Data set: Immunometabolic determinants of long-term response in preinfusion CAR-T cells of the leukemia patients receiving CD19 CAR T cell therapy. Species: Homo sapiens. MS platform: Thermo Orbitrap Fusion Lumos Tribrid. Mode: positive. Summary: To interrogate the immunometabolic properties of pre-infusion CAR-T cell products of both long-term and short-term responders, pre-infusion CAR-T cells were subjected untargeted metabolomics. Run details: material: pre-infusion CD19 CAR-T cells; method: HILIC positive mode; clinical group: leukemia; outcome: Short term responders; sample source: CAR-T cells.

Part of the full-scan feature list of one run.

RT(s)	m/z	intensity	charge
87	198.1125	1.1e5	-
87	82.0651	1.0e5	-
87	374.2174	1.0e5	-
87	244.2636	1.0e5	-
87	372.3471	1.0e5	-
87	369.3480	1.0e5	-
87	126.0549	9.5e4	-
87	412.3421	9.5e4	-
87	340.2595	9.2e4	-
88	153.1135	1.6e5	-
88	253.1184	1.2e5	-
88	147.0553	1.1e5	-
89	144.0768	6.0e5	-
89	157.1699	1.1e5	-
89	167.1542	1.1e5	-
89	332.1705	1.1e5	-
89	352.1422	9.4e4	-
90	123.0503	2.0e5	-
90	158.0924	1.7e5	-
90	81.0169	1.6e5	-
90	74.0992	1.6e5	-
90	137.0458	1.0e5	-
90	410.3741	9.4e4	-
90	359.1248	1.1e5	-
91	255.1591	1.0e5	-
91	180.1747	1.6e5	-
92	113.1072	1.1e6	-
92	208.1696	1.7e5	-
92	268.1545	9.3e4	-
93	151.0975	3.4e5	-
93	198.1853	3.0e5	-
93	311.1856	1.0e5	-
93	140.0818	5.5e5	-
93	122.0714	5.5e5	-
93	163.0978	5.0e5	-
93	112.0869	4.1e5	-
93	202.1083	3.0e5	-
93	123.0605	2.9e5	-
93	123.0580	2.8e5	-
93	126.1025	2.6e5	-
